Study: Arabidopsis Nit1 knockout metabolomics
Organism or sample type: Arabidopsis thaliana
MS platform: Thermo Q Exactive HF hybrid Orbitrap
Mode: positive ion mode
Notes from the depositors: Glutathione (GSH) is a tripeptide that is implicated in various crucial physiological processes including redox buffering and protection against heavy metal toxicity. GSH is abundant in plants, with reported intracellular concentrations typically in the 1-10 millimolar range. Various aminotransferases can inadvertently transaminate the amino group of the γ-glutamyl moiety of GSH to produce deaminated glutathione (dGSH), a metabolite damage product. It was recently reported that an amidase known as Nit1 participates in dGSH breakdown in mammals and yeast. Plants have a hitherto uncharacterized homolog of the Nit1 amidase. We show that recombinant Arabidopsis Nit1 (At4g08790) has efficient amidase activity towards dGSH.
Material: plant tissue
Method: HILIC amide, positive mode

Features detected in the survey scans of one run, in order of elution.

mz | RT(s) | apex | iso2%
88.076 | 399 | 5.1e6 | -
552.208 | 399 | 4.3e6 | 5
386.181 | 399 | 4.2e6 | -
235.111 | 399 | 3.3e6 | 5
130.050 | 399 | 2.9e6 | -
225.076 | 399 | 2.8e6 | -
111.092 | 399 | 1.2e6 | -
76.051 | 399 | 8.5e5 | -
147.076 | 399 | 7.9e5 | -
373.128 | 399 | 7.5e5 | -
148.060 | 399 | 5.5e5 | -
74.097 | 399 | 3.9e6 | -
146.165 | 399 | 3.6e6 | -
145.108 | 399 | 2.8e6 | -
161.063 | 399 | 2.5e6 | -
176.074 | 399 | 1.5e6 | -
240.072 | 399 | 9.6e5 | -
130.086 | 399 | 9.3e5 | -
132.077 | 399 | 8.9e5 | -
379.043 | 399 | 8.7e5 | -
132.084 | 399 | 7.7e5 | -
129.139 | 399 | 6.7e5 | -
148.079 | 399 | 6.5e5 | -
146.060 | 399 | 6.3e5 | -
185.045 | 399 | 6.2e5 | -
254.117 | 400 | 5.2e6 | 4
145.080 | 400 | 3.9e6 | -
118.086 | 400 | 3.6e6 | -
303.145 | 400 | 3.3e6 | -
265.112 | 400 | 2.3e6 | -
268.133 | 400 | 2.2e6 | -
340.089 | 400 | 1.8e6 | -
482.260 | 400 | 1.8e6 | -
332.134 | 400 | 1.8e6 | -
156.113 | 400 | 1.3e6 | -
92.037 | 400 | 8.4e5 | -
310.078 | 400 | 6.7e5 | -
387.162 | 400 | 5.4e5 | -
233.186 | 400 | 1.0e6 | -
459.184 | 401 | 1.2e6 | -
475.158 | 401 | 1.1e6 | -
232.062 | 401 | 5.7e5 | -
141.000 | 401 | 1.7e6 | -
248.035 | 401 | 1.0e6 | -
259.148 | 401 | 7.3e5 | -
214.102 | 401 | 6.6e5 | -
125.071 | 402 | 4.5e6 | -
74.096 | 402 | 4.4e6 | -
95.060 | 402 | 1.7e6 | -
146.063 | 403 | 5.3e6 | -
113.107 | 403 | 1.2e6 | -
87.092 | 403 | 1.2e6 | -
144.079 | 403 | 9.1e5 | -
139.915 | 403 | 7.7e5 | -
115.123 | 403 | 6.4e5 | -
92.037 | 403 | 6.0e5 | -
112.112 | 403 | 1.2e6 | -
112.896 | 403 | 1.0e6 | -
129.139 | 404 | 2.6e6 | -
181.038 | 404 | 2.0e6 | -
114.091 | 404 | 2.3e6 | -
204.221 | 404 | 7.6e5 | -
72.081 | 404 | 7.1e5 | -
205.097 | 405 | 3.6e6 | -
188.071 | 405 | 1.3e6 | -
169.074 | 405 | 7.5e5 | -
124.923 | 405 | 2.4e6 | -
147.169 | 406 | 7.8e5 | -
103.054 | 406 | 7.1e5 | -
409.921 | 406 | 7.0e5 | -
241.998 | 406 | 4.4e6 | 13
325.960 | 406 | 6.3e5 | -
214.101 | 406 | 5.6e5 | -
380.218 | 406 | 1.3e6 | -
741.224 | 406 | 7.5e5 | -
156.042 | 407 | 1.1e6 | -
779.180 | 407 | 5.6e5 | -
337.072 | 408 | 3.8e6 | 6
123.928 | 408 | 9.0e5 | -
210.197 | 408 | 7.5e5 | -
118.065 | 409 | 1.1e6 | -
163.090 | 410 | 8.8e5 | -
122.919 | 410 | 7.3e5 | -
240.082 | 412 | 7.6e5 | -
880.576 | 412 | 5.8e5 | -
160.108 | 412 | 2.1e6 | -
210.882 | 412 | 1.1e6 | -
378.805 | 412 | 5.9e5 | -
234.126 | 412 | 1.3e6 | -
794.616 | 412 | 1.0e6 | 70
201.089 | 412 | 1.0e6 | -
546.728 | 412 | 9.1e5 | -
626.693 | 413 | 2.6e6 | 52
294.843 | 413 | 2.5e6 | 6
710.655 | 413 | 1.5e6 | 58
72.710 | 413 | 8.4e5 | -
462.766 | 413 | 7.2e5 | -
878.577 | 413 | 6.7e5 | -
72.711 | 413 | 5.9e5 | -
132.102 | 413 | 4.0e6 | -
